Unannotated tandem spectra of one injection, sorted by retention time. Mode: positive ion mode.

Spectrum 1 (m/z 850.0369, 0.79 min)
850.0469 (rel. 382)
809.0068 (rel. 140)
808.9548 (rel. 68)
807.9943 (rel. 1000)
807.8098 (rel. 54)
675.9627 (rel. 115)
675.9109 (rel. 106)
583.9694 (rel. 61)
563.9664 (rel. 124)
543.9616 (rel. 83)
523.9416 (rel. 54)
451.9595 (rel. 68)
339.9455 (rel. 71)
299.9273 (rel. 64)

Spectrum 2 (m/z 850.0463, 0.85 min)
850.0460 (rel. 301)
808.9861 (rel. 100)
808.0021 (rel. 1000)
675.9832 (rel. 194)
655.9404 (rel. 60)
583.9751 (rel. 41)
543.9485 (rel. 53)
436.9263 (rel. 40)
336.9444 (rel. 43)
320.9156 (rel. 45)
319.9313 (rel. 57)
256.9534 (rel. 41)
247.9297 (rel. 51)
216.9493 (rel. 40)

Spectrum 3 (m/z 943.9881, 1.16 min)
943.9861 (rel. 1000)
941.4772 (rel. 188)
901.9620 (rel. 149)
900.5890 (rel. 122)
722.9246 (rel. 137)
657.9773 (rel. 118)
641.3144 (rel. 204)
608.9956 (rel. 145)
455.9026 (rel. 216)
403.9372 (rel. 255)
377.8953 (rel. 278)
362.7853 (rel. 290)
349.0225 (rel. 157)
249.1586 (rel. 173)

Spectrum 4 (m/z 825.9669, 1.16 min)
825.9670 (rel. 1000)
823.0151 (rel. 140)
822.0527 (rel. 166)
693.9551 (rel. 181)
432.9294 (rel. 111)
422.9622 (rel. 162)
409.3264 (rel. 242)
284.8920 (rel. 111)
261.9103 (rel. 140)
258.9392 (rel. 114)
252.9148 (rel. 144)
233.1267 (rel. 201)
220.0822 (rel. 118)
118.0895 (rel. 107)

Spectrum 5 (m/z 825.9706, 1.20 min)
695.9212 (rel. 559)
693.9314 (rel. 806)
693.7578 (rel. 637)
580.4858 (rel. 559)
571.7471 (rel. 598)
565.9595 (rel. 1000)
513.9394 (rel. 623)
509.8619 (rel. 702)
303.0689 (rel. 650)
274.9321 (rel. 611)
271.9444 (rel. 818)
263.8913 (rel. 546)
247.8924 (rel. 675)
207.1073 (rel. 754)

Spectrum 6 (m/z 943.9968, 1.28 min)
944.0016 (rel. 1000)
751.7621 (rel. 91)
708.7446 (rel. 85)
678.8956 (rel. 105)
645.0676 (rel. 91)
572.7543 (rel. 91)
566.9463 (rel. 150)
545.9658 (rel. 167)
513.6709 (rel. 167)
480.9745 (rel. 164)
464.7753 (rel. 102)
326.7502 (rel. 125)
306.7605 (rel. 190)
288.8422 (rel. 195)

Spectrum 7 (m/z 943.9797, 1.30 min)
902.0540 (rel. 610)
882.9861 (rel. 729)
830.7108 (rel. 780)
820.8698 (rel. 644)
794.9532 (rel. 881)
619.7339 (rel. 627)
564.9432 (rel. 475)
424.4770 (rel. 966)
416.7787 (rel. 678)
371.8881 (rel. 763)
284.7653 (rel. 458)
251.0831 (rel. 712)
203.0845 (rel. 1000)
194.8514 (rel. 407)

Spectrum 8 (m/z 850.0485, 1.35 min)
850.0524 (rel. 491)
809.9696 (rel. 42)
809.0173 (rel. 194)
808.9833 (rel. 182)
808.8890 (rel. 37)
807.9970 (rel. 1000)
807.8491 (rel. 64)
695.9930 (rel. 44)
675.9808 (rel. 164)
571.9508 (rel. 33)
451.9581 (rel. 40)
411.9345 (rel. 52)
319.9411 (rel. 61)
177.9862 (rel. 48)

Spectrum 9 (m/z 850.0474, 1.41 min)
809.0034 (rel. 179)
808.9387 (rel. 95)
808.0040 (rel. 1000)
807.9030 (rel. 136)
807.7903 (rel. 42)
675.9778 (rel. 125)
655.9741 (rel. 146)
651.8990 (rel. 41)
635.9633 (rel. 44)
563.9686 (rel. 67)
553.0130 (rel. 53)
451.9597 (rel. 61)
245.9351 (rel. 48)
175.9906 (rel. 70)

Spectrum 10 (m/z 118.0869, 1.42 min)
118.4532 (rel. 40)
118.2612 (rel. 59)
118.0848 (rel. 1000)

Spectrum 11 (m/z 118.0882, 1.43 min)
118.0881 (rel. 1000)
118.0645 (rel. 157)
117.1086 (rel. 220)
117.0688 (rel. 140)

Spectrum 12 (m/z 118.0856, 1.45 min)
118.1189 (rel. 179)
118.0849 (rel. 1000)

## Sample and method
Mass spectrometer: maXis
Run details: run type: blank
Title: Staphylococcus healthy skin isolates
